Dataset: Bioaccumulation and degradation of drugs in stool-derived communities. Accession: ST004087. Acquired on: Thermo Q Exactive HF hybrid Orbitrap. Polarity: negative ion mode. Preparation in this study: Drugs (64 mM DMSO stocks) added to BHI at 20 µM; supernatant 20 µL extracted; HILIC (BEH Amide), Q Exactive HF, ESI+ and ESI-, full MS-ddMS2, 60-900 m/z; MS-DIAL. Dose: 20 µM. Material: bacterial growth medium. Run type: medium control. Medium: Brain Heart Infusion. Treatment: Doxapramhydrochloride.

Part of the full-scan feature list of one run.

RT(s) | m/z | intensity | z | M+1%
178 | 406.220 | 7.3e5 | - | -
178 | 100.933 | 6.5e5 | - | -
178 | 153.148 | 6.3e5 | - | -
178 | 320.110 | 6.3e5 | - | -
178 | 189.051 | 5.5e5 | - | -
178 | 516.279 | 5.2e5 | - | -
178 | 361.137 | 5.0e5 | - | -
178 | 492.294 | 4.9e5 | - | -
178 | 146.095 | 4.5e5 | - | -
178 | 423.163 | 4.4e5 | - | -
178 | 340.163 | 4.1e5 | - | -
178 | 460.242 | 3.8e5 | - | -
178 | 382.174 | 3.7e5 | - | -
178 | 331.126 | 3.5e5 | - | -
178 | 217.119 | 3.1e5 | - | -
178 | 388.220 | 2.9e5 | - | -
178 | 444.174 | 2.6e5 | - | -
178 | 305.018 | 2.6e5 | - | -
178 | 276.084 | 2.6e5 | - | -
178 | 485.200 | 2.6e5 | - | -
178 | 296.136 | 2.5e5 | - | -
178 | 416.215 | 2.4e5 | - | -
178 | 165.040 | 2.2e5 | - | -
178 | 248.089 | 2.0e5 | - | -
178 | 370.210 | 2.0e5 | - | -
178 | 479.200 | 1.9e5 | - | -
178 | 474.257 | 1.8e5 | - | -
178 | 132.923 | 1.8e5 | - | -
178 | 531.206 | 1.7e5 | - | -
178 | 318.167 | 1.7e5 | - | -
178 | 425.179 | 1.6e5 | - | -
178 | 368.158 | 1.6e5 | - | -
178 | 487.252 | 1.5e5 | - | -
178 | 349.137 | 1.5e5 | - | -
178 | 408.199 | 1.5e5 | - | -
178 | 263.088 | 1.4e5 | - | -
178 | 446.226 | 1.4e5 | - | -
178 | 378.152 | 1.3e5 | - | -
178 | 459.258 | 1.3e5 | - | -
179 | 116.928 | 1.2e6 | - | -
179 | 115.920 | 8.3e5 | - | -
179 | 460.224 | 6.5e5 | - | -
179 | 337.125 | 6.3e5 | 1 | 18
179 | 497.102 | 5.5e5 | - | -
179 | 347.121 | 3.9e5 | - | -
179 | 326.147 | 3.8e5 | - | -
179 | 245.089 | 3.6e5 | - | -
179 | 317.183 | 3.3e5 | - | -
179 | 365.120 | 3.0e5 | - | -
179 | 357.104 | 2.9e5 | - | -
179 | 391.147 | 2.9e5 | - | -
179 | 318.094 | 2.4e5 | - | -
179 | 445.241 | 2.2e5 | - | -
179 | 390.116 | 2.1e5 | - | -
179 | 377.132 | 1.8e5 | - | -
179 | 419.142 | 1.5e5 | - | -
179 | 491.163 | 1.1e6 | 1 | 26
179 | 282.121 | 1.0e6 | 1 | 15
179 | 348.105 | 9.0e5 | - | -
179 | 316.115 | 2.9e5 | - | -
179 | 395.131 | 1.9e5 | - | -
179 | 418.158 | 1.9e5 | - | -
179 | 403.147 | 1.7e5 | - | -
179 | 306.094 | 1.6e5 | - | -
179 | 314.055 | 1.5e5 | - | -
179 | 279.066 | 1.4e5 | - | -
179 | 489.624 | 1.4e5 | - | -
179 | 417.103 | 1.4e5 | - | -
179 | 312.132 | 1.4e5 | - | -
180 | 294.083 | 1.1e6 | - | -
180 | 245.125 | 8.2e5 | 1 | 12
180 | 519.158 | 4.1e5 | - | -
180 | 229.046 | 3.9e5 | - | -
180 | 242.078 | 3.0e5 | - | -
180 | 191.007 | 2.2e5 | - | -
180 | 520.750 | 1.7e5 | 2 | 79
180 | 274.152 | 6.4e5 | 1 | 13
180 | 462.185 | 2.9e5 | - | -
180 | 532.238 | 2.7e5 | 1 | 33
180 | 540.172 | 1.7e5 | - | -
180 | 490.179 | 1.6e5 | - | -
180 | 190.969 | 6.4e5 | - | -
180 | 201.051 | 6.3e5 | - | -
180 | 317.147 | 4.6e5 | 1 | 15
180 | 345.178 | 4.4e5 | - | -
180 | 404.143 | 3.7e5 | - | -
180 | 374.132 | 3.6e5 | - | -
180 | 224.068 | 3.1e5 | - | -
180 | 660.809 | 2.3e5 | 2 | 103
180 | 681.179 | 1.6e5 | - | -
180 | 704.239 | 1.6e5 | - | -
180 | 336.042 | 1.3e5 | - | -
181 | 302.147 | 8.7e5 | 1 | 11
181 | 230.126 | 7.9e5 | 1 | 10
181 | 268.105 | 3.8e5 | - | -
181 | 521.739 | 3.2e5 | 2 | 64
181 | 191.011 | 2.9e5 | - | -
181 | 304.526 | 2.8e5 | - | -
181 | 361.045 | 2.3e5 | - | -
181 | 610.060 | 1.9e5 | - | -
